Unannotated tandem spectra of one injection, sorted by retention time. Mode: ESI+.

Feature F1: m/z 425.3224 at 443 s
strong (>30%): 425.323
medium (5-30%): 115.025 149.080 161.122 169.058 169.082 171.098 173.093 183.108 201.119 212.098 213.126 239.175 339.271

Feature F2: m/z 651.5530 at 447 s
strong (>30%): 337.102 337.268
medium (5-30%): 169.094 243.251 258.811 311.179 321.691 329.215 338.110 338.271 339.099 374.235 449.096 458.220

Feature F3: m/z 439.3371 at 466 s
strong (>30%): 439.339
medium (5-30%): 115.024 124.074 155.082 193.110 199.140 203.056 207.110 213.127 215.134 220.096 250.154 295.298 327.191

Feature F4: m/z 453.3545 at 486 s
strong (>30%): 453.352
medium (5-30%): 92.045 103.050 111.034 115.024 121.017 121.988 147.064 257.218 270.155 307.292 347.100 436.489 451.306

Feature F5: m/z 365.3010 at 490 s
strong (>30%): 157.092
medium (5-30%): 78.029 81.059 93.060 107.075 119.076 142.068 143.078 158.100 159.109 160.114 237.163 363.312 365.297

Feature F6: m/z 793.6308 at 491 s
strong (>30%): 365.301 451.316 453.357
medium (5-30%): 220.098 337.140 339.132 366.302 367.306 433.264 447.198 450.297 452.318 454.055 454.357

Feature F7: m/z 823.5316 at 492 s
strong (>30%): 365.301
medium (5-30%): 80.934 142.947 222.885 357.355 366.302 368.233 417.297 477.318 479.318 480.318 481.326 482.342 820.592

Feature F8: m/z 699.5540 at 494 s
strong (>30%): 365.302
medium (5-30%): 168.075 205.095 211.080 267.157 355.257 363.282 366.300 367.311 369.243 378.257 387.250 453.352 548.472

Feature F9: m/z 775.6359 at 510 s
strong (>30%): 377.301 378.304 421.323
medium (5-30%): 123.104 131.057 256.832 347.300 398.188 422.330 423.335 441.285 463.216 531.244 694.005

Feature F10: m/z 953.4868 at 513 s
strong (>30%): 407.313 487.241 489.239
medium (5-30%): 407.375 408.315 409.319 487.086 488.244 490.243
weak (<5%): 362.822 370.844 375.294 376.283 379.302

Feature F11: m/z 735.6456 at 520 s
strong (>30%): 359.869 379.316
medium (5-30%): 80.932 165.909 178.112 196.857 231.019 341.310 357.879 375.025 377.298 380.321 522.907 692.996

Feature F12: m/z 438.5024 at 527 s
strong (>30%): 438.503
weak (<5%): 85.089 105.056 137.125 167.122 168.041 176.064 214.245 215.255 242.281 264.051 270.314 288.813 293.205

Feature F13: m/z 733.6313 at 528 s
strong (>30%): 391.320
medium (5-30%): 171.096 276.978 304.934 323.177 326.807 365.299 367.320 391.367 392.321 393.324 417.822 531.424 541.127

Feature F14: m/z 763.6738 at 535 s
strong (>30%): 393.330
medium (5-30%): 102.050 162.042 209.126 218.927 242.834 246.096 281.265 300.793 337.089 355.247 394.335 423.333 591.713

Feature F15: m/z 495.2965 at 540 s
strong (>30%): 495.302
medium (5-30%): 119.068 147.002 224.030 251.128 267.109 279.129 317.197 323.180 329.165 353.178 363.191 414.282 419.208

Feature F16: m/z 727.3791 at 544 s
strong (>30%): 337.102
medium (5-30%): 97.051 147.004 190.997 217.933 268.198 294.949 313.064 337.155 338.100 339.107 413.272 460.218 724.651

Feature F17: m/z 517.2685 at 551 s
strong (>30%): 435.342 436.346
medium (5-30%): 95.074 96.096 97.010 110.097 111.067 115.029 147.091 307.294 321.307 403.315 404.318 434.659

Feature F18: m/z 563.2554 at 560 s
strong (>30%): 435.343 436.342
medium (5-30%): 109.061 111.101 183.059 253.103 282.271 311.323 320.875 327.339 381.335 403.322 437.341 561.104

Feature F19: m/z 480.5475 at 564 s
strong (>30%): 480.548
medium (5-30%): 121.019 132.952 151.006 165.047 184.920 188.175 207.104 215.087 270.054 299.057 311.031 337.098 378.292

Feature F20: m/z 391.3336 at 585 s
strong (>30%): 103.993 134.088 149.013 149.123 169.091 211.146 254.163 254.242 268.176 322.255 323.257 355.243 357.149 389.249

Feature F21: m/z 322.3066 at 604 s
strong (>30%): 322.306
medium (5-30%): 93.054 97.042 103.004 110.047 124.069 145.053 194.142 198.986 249.089 252.069 303.139 305.124 307.905

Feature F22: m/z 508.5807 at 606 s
strong (>30%): 508.580
medium (5-30%): 206.970 217.074 227.185 242.845 256.300 256.819 278.242 363.192 391.115 392.201 406.790 505.337 506.343

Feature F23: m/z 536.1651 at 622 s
strong (>30%): 149.038 223.056 299.059
medium (5-30%): 167.046 225.037 281.046 282.277 299.296 300.057 326.963 344.966 359.036 415.039 416.035

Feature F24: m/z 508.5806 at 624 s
strong (>30%): 508.582
medium (5-30%): 82.932 96.905 140.901 183.827 191.066 222.910 256.814 262.251 274.137 280.259 298.062 397.205 487.359

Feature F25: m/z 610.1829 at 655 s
strong (>30%): 285.005 299.058 355.066 356.070
medium (5-30%): 149.036 167.049 221.079 239.088 241.084 266.995 281.048 300.061 344.974 418.990

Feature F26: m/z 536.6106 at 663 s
strong (>30%): 264.263
medium (5-30%): 96.916 159.827 216.920 280.266 281.294 282.273 284.289 297.135 401.956 418.188 518.489 521.519 536.607

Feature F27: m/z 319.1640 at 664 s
strong (>30%): 213.104 319.161
medium (5-30%): 82.939 159.107 173.072 234.148 236.106 238.103 263.111 266.186 267.115 278.137 302.162 309.826

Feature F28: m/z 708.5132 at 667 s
strong (>30%): 495.265 551.327 552.332 607.393 608.390 663.453 664.456
medium (5-30%): 181.077 311.885 314.788 439.247 496.279 497.272 665.475

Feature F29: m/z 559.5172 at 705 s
strong (>30%): 559.516
medium (5-30%): 104.068 124.072 156.943 158.957 193.077 198.855 242.839 251.051 255.106 255.229 260.811 373.160 442.265

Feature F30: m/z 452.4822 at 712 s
strong (>30%): 452.482
medium (5-30%): 98.909 120.085 124.076 162.957 192.012 200.202 201.210 205.075 228.226 230.276 276.891 337.089 372.254

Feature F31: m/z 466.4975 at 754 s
strong (>30%): 80.931 466.496
medium (5-30%): 91.048 103.994 146.085 147.008 196.897 202.066 209.008 230.977 298.298 299.302 365.135 368.150

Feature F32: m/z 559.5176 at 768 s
strong (>30%): 559.512
medium (5-30%): 80.931 96.910 140.905 146.997 195.121 198.857 208.888 243.279 249.156 372.005 388.995 461.511 501.173

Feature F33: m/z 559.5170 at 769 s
strong (>30%): 559.513
medium (5-30%): 80.936 147.007 169.043 187.113 200.878 213.118 226.948 233.024 253.916 391.757 392.804 498.231 551.344

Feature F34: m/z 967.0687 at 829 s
strong (>30%): 922.009
medium (5-30%): 102.054 153.052 518.900 528.763 553.978 668.946 768.703 770.810 797.545 814.447 881.494 923.005 924.008

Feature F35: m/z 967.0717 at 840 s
strong (>30%): 922.014
medium (5-30%): 158.016 284.989 635.678 671.915 686.795 698.708 735.574 738.602 790.744 796.955 866.555 920.182 923.011

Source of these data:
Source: Porites
Mass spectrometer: maXis
Study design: Coral (Porites) samples were collected to allow 3D visualization of the coral metabolome.
Material: coral tissue
Data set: 3D Coral Metabolomics
Keywords: coral
MassIVE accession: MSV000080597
